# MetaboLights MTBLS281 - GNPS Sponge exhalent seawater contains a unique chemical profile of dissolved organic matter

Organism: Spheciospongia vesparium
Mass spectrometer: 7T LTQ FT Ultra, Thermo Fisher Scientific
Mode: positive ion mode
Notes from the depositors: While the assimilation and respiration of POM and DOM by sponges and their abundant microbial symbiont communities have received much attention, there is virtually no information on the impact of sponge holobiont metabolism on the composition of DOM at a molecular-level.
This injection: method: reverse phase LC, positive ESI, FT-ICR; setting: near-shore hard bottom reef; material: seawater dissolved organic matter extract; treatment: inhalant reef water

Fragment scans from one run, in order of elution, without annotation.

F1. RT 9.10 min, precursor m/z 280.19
mz,intensity
161.0443,3
175.1413,4
178.2316,4
203.2166,14
206.1946,4
216.0760,4
217.0771,4
218.2522,4
220.2062,8
222.2475,4
224.1874,3
227.1532,3
234.1843,26
235.0619,3
236.2001,9
238.1613,3
244.0924,5
248.1045,9
252.0798,5
262.1111,100
263.0310,16
270.9804,4

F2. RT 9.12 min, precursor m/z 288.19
mz,intensity
150.0251,57
156.1555,4
176.0489,4
190.1496,4
201.2221,4
214.1063,10
216.1845,5
218.1068,6
228.0687,21
229.0508,4
231.9624,4
242.1371,27
243.1156,7
244.1404,18
245.1217,4
246.0345,9
252.0187,4
255.9313,5
256.9658,4
260.0622,10
270.1048,100
271.0645,20

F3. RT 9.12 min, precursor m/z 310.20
mz,intensity
178.2256,3
192.2355,3
232.1677,3
235.1471,5
236.2580,5
246.1689,4
248.2263,4
250.1210,26
263.1303,3
264.2109,13
265.2228,3
266.1564,12
267.1259,4
274.1379,8
275.1168,4
278.0915,7
281.2156,4
282.2083,6
287.0611,4
291.2459,5
292.1155,100
293.1913,16

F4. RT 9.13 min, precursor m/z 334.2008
mz,intensity
271.2316,2
273.0264,4
277.1895,3
289.0979,7
290.1342,3
291.1688,8
299.1440,3
303.1935,3
307.2744,3
316.1901,37
317.1768,100
318.1340,8

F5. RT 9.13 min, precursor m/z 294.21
mz,intensity
194.1682,4
220.0951,3
232.1256,5
234.0054,8
236.0720,13
248.1097,25
250.2018,14
251.9947,3
258.1169,4
259.0799,3
262.1561,8
265.1247,4
266.1044,4
276.1205,100
277.0827,12
284.7156,2

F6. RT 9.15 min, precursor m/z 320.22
mz,intensity
173.0504,3
201.0895,4
204.1638,5
227.2145,5
242.1819,5
245.0883,4
246.2446,4
256.1026,4
258.0845,5
260.1672,26
262.0010,4
274.0959,17
275.0549,6
276.1192,12
277.2090,3
284.1428,10
285.0421,6
288.0939,5
292.2194,4
302.1423,100
303.0442,12
311.2246,5

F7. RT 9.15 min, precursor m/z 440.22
mz,intensity
220.1436,21
244.0645,7
248.0227,8
262.1635,15
263.1182,10
276.1420,24
334.2385,35
335.1188,9
378.2139,8
379.2328,5
386.2178,8
394.0618,12
395.2958,5
396.2770,15
404.1503,12
405.0826,10
408.2541,5
410.2303,46
411.2396,10
421.3161,18
422.1746,100
423.1582,26

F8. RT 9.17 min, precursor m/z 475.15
mz,intensity
343.0681,14
361.1473,5
387.9381,6
411.1378,8
412.1050,7
413.1975,27
414.2358,10
428.0885,10
429.0153,25
430.1792,25
431.1396,19
432.3031,4
438.1741,11
439.0471,18
440.3239,5
442.1956,5
443.1253,7
456.2748,80
457.1611,100
458.1353,22
465.1819,4
466.4944,6

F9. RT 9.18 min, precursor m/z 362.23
mz,intensity
220.1836,3
274.2565,4
288.0929,4
290.1994,4
298.1998,5
300.2224,7
301.2628,4
302.2183,10
316.2208,17
317.2349,8
318.2409,18
319.2472,3
326.2091,8
327.1613,6
330.1356,7
332.0999,4
334.0137,5
335.1660,4
343.1678,9
344.1675,100
345.1403,34
352.9165,8

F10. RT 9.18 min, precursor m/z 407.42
mz,intensity
308.1794,3
329.2361,3
334.1372,4
335.2361,5
343.0236,6
343.9545,3
345.2651,6
346.2371,5
347.1206,6
348.3647,5
361.1646,13
362.2068,11
363.1215,17
364.2281,12
371.0417,13
372.1400,9
375.0944,14
379.1096,5
380.1547,5
389.1765,100
390.1671,53
397.6555,5

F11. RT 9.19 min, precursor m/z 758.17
mz,intensity
392.3387,8
616.6957,5
640.1454,6
659.2805,5
677.1771,6
678.1008,9
679.5723,5
680.9532,6
697.2523,5
703.3371,8
713.3983,8
714.3016,24
718.1719,8
721.2935,10
722.0663,13
736.1702,9
739.2130,53
740.1436,100
740.8897,6
741.4482,6
748.5983,14
749.4088,7

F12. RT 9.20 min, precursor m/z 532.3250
mz,intensity
370.3602,100
371.3903,25
400.2823,26
401.4786,8
412.2286,2
414.1876,4
430.3515,39
431.3119,9
472.1633,2
473.2889,3
478.2437,2
487.2859,4
488.2507,6
496.2668,4
497.1564,3
500.1669,2
514.1963,38
515.1562,14
